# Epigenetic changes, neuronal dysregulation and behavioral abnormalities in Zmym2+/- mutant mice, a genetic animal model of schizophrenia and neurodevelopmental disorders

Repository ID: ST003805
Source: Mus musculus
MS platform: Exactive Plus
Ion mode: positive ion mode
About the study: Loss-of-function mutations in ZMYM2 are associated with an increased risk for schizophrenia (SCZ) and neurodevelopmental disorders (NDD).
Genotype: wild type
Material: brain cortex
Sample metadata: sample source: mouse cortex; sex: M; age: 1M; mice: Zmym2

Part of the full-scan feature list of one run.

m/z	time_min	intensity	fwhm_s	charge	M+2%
771.514	8.44	5.1e5	7	-	-
764.559	8.44	2.2e5	4	1	-
779.541	8.44	2.0e5	7	-	-
740.519	8.44	1.4e5	4	-	-
889.530	8.44	8.2e4	2	-	-
488.468	8.44	7.9e4	8	-	-
926.576	8.45	1.7e5	5	1	-
890.654	8.45	1.0e5	2	-	-
768.595	8.45	7.8e4	3	-	-
751.525	8.45	1.3e5	2	-	-
817.512	8.45	1.2e5	3	-	-
844.527	8.45	1.1e5	2	-	-
896.540	8.45	8.7e4	2	-	-
866.551	8.46	4.6e5	4	1	-
399.251	8.46	1.3e5	12	-	-
908.468	8.46	1.0e5	4	1	-
787.510	8.46	8.2e4	4	-	-
813.496	8.46	1.5e5	5	-	-
855.488	8.46	1.5e5	4	-	-
712.490	8.46	1.3e5	5	-	-
649.519	8.46	1.0e5	6	-	-
331.340	8.46	9.4e4	9	-	-
744.047	8.47	3.6e5	3	1	-
385.754	8.47	2.6e5	4	2	-
792.044	8.47	1.5e5	2	-	-
833.494	8.47	1.0e5	6	-	-
274.092	8.47	9.1e4	4	-	-
841.518	8.47	4.3e5	4	-	-
876.473	8.47	1.3e5	6	-	-
804.038	8.47	1.1e5	2	-	-
790.607	8.47	4.8e5	7	-	-
750.584	8.47	4.4e5	3	-	-
733.611	8.47	2.7e5	7	-	-
816.511	8.47	1.8e5	4	-	-
879.497	8.47	1.6e5	2	-	-
812.494	8.47	1.4e5	2	-	-
776.582	8.47	1.1e5	5	-	-
934.009	8.47	1.1e5	3	-	-
723.520	8.47	9.6e4	2	-	-
528.499	8.47	8.9e4	7	-	-
434.170	8.47	8.6e4	5	-	-
523.520	8.47	7.9e4	5	-	-
483.441	8.47	7.9e4	15	-	-
836.534	8.48	6.6e5	5	1	-
710.593	8.48	3.6e5	3	-	-
711.596	8.48	2.6e5	2	-	-
772.515	8.48	2.3e5	4	-	-
880.585	8.48	2.1e5	4	1	-
933.510	8.48	2.0e5	3	-	-
852.522	8.48	1.8e5	4	1	-
657.235	8.48	1.6e5	6	-	-
872.474	8.48	1.1e5	4	-	-
379.321	8.48	7.5e4	12	-	-
856.511	8.48	6.5e5	4	1	-
576.476	8.48	3.0e5	3	1	-
819.572	8.48	2.2e5	5	-	-
1098.014	8.48	1.3e5	1	-	-
554.514	8.48	1.1e5	3	-	-
584.490	8.48	9.4e4	5	-	-
773.586	8.49	1.5e5	3	-	-
842.023	8.49	1.4e5	4	-	-
873.479	8.49	1.2e5	3	-	-
752.029	8.49	1.0e5	4	-	-
776.522	8.49	1.4e5	3	-	-
839.015	8.49	1.2e5	3	-	-
355.284	8.49	9.3e4	4	-	-
244.264	8.50	2.5e5	195	-	-
842.526	8.50	2.3e5	5	-	-
761.588	8.50	1.1e5	4	-	-
610.505	8.50	8.8e4	3	-	-
878.493	8.50	2.3e5	5	-	-
883.530	8.50	1.1e5	2	-	-
926.502	8.50	1.0e5	2	-	-
458.348	8.50	9.2e4	4	-	-
556.494	8.51	8.9e4	3	-	-
598.468	8.51	8.1e4	13	-	-
753.553	8.51	2.0e5	3	2	-
598.505	8.51	8.4e4	12	-	-
226.217	8.51	8.2e4	24	-	-
500.395	8.51	8.2e4	3	-	-
838.035	8.51	1.3e5	2	-	-
640.516	8.51	1.1e5	2	-	-
456.369	8.51	1.0e5	5	-	-
512.468	8.51	9.8e4	3	-	-
929.513	8.52	6.1e5	4	1	24
778.596	8.52	3.4e5	2	1	-
923.498	8.52	2.8e5	3	1	-
767.545	8.52	2.6e5	3	-	-
928.506	8.52	2.4e5	3	-	-
384.273	8.52	1.6e5	4	-	-
1014.491	8.52	1.3e5	3	-	-
841.045	8.52	1.3e5	1	-	-
916.592	8.52	9.9e4	3	-	-
906.526	8.52	6.4e5	3	-	-
753.054	8.52	3.7e5	3	-	-
749.618	8.52	3.3e5	3	1	-
786.531	8.52	2.0e5	2	-	-
707.597	8.52	1.4e5	2	-	-
329.160	8.52	1.4e5	6	-	-
730.661	8.52	1.2e5	1	-	-
727.573	8.52	1.0e5	1	1	-
244.457	8.52	8.2e4	7	-	-
458.384	8.52	8.0e4	2	-	-
819.560	8.53	2.4e5	2	1	-
421.335	8.53	1.6e5	2	-	-
655.335	8.53	1.1e5	3	-	-
626.499	8.53	9.0e4	6	-	-
384.774	8.53	9.9e4	2	-	-
300.290	8.53	7.6e4	6	-	-
758.509	8.54	1.5e5	2	-	-
888.556	8.54	1.2e5	3	-	-
332.316	8.54	1.1e5	46	-	-
371.327	8.54	9.2e4	6	-	-
468.390	8.54	8.2e4	8	-	-
414.322	8.54	8.2e4	2	-	-
706.593	8.54	3.9e5	3	-	-
827.512	8.54	2.7e5	2	-	-
790.563	8.54	2.6e5	3	-	-
748.534	8.54	1.7e5	2	-	-
601.519	8.54	1.4e5	5	-	-
896.541	8.55	5.9e5	4	1	-
791.611	8.55	2.8e5	6	-	-
940.563	8.55	2.1e5	2	-	-
771.572	8.55	1.9e5	2	-	-
490.426	8.55	1.3e5	3	-	-
526.484	8.55	7.9e4	13	-	-
241.217	8.55	7.7e4	4	-	-
746.576	8.55	7.7e5	3	1	-
781.053	8.55	4.9e5	4	-	-
795.573	8.55	3.6e5	8	-	-
818.520	8.55	2.6e5	2	-	-
762.601	8.55	4.2e5	3	1	-
251.047	8.55	1.1e5	3	-	-
770.570	8.56	3.2e5	6	-	-
858.594	8.56	3.2e5	3	-	-
845.527	8.56	5.7e5	5	-	-
422.762	8.56	4.3e5	3	-	-
809.492	8.56	4.0e5	5	-	-
564.535	8.56	2.5e5	2	-	-
304.285	8.56	1.8e5	113	-	-
814.537	8.57	7.3e5	4	1	-
582.547	8.57	1.7e5	3	-	-
421.322	8.57	1.6e5	5	-	-
857.591	8.57	7.8e5	4	-	-
283.263	8.57	1.5e5	1	-	-
255.232	8.58	1.4e5	3	-	-
278.232	8.58	1.4e5	1	-	-
817.559	8.59	6.8e5	3	2	-
551.503	8.59	5.9e5	4	-	-
515.413	8.59	3.9e5	5	-	-
822.603	8.59	2.7e5	4	-	-
423.264	8.59	2.6e5	5	-	-
783.998	8.59	5.5e5	3	-	-
746.513	8.59	5.1e5	4	-	-
804.517	8.59	4.3e5	4	2	-
794.490	8.59	2.7e5	2	-	-
802.476	8.59	6.1e5	2	1	-
317.325	8.59	4.9e5	160	-	-
808.028	8.59	3.2e5	1	-	-
623.503	8.60	6.4e5	3	1	-
747.604	8.61	3.8e5	4	-	-
747.517	8.61	2.4e5	5	-	-
865.530	8.61	4.1e5	2	-	-
880.587	8.61	2.2e5	2	-	-
221.747	8.61	1.4e5	2	-	-
816.623	8.62	3.6e5	3	-	-
796.525	8.62	3.2e5	5	-	-
399.251	8.62	1.4e5	2	-	-
613.520	8.62	2.1e5	2	-	-
816.551	8.63	7.0e5	3	2	-
793.054	8.63	5.3e5	3	-	-
866.527	8.63	3.2e5	2	-	-
792.517	8.63	2.8e5	4	-	-
690.544	8.63	4.6e5	3	-	-
262.253	8.64	2.0e5	3	-	-
873.545	8.64	6.3e5	4	-	-
801.542	8.64	6.2e5	3	-	-
782.063	8.64	5.1e5	3	-	-
794.523	8.64	3.3e5	3	-	-
599.506	8.64	2.8e5	3	-	-
780.520	8.65	3.1e5	4	-	-
836.539	8.65	3.1e5	5	-	-
567.546	8.65	3.0e5	3	-	-
822.528	8.65	5.4e5	6	-	-
802.044	8.66	6.3e5	3	2	-
722.513	8.66	4.2e5	4	-	-
837.547	8.67	2.6e5	5	-	-
602.491	8.67	5.4e5	5	-	-
857.584	8.67	4.4e5	5	-	-
622.589	8.67	3.4e5	5	-	-
343.296	8.68	2.3e5	8	-	-
439.415	8.68	1.4e5	5	-	-
794.509	8.68	2.7e5	2	-	-
358.368	8.68	1.4e5	7	-	-
269.248	8.68	1.1e5	4	-	-
603.496	8.69	2.3e5	3	-	-
885.549	8.69	1.9e5	3	-	-
769.556	8.69	7.1e5	5	-	-
913.529	8.69	3.3e5	3	-	-
579.526	8.69	2.9e5	4	-	-
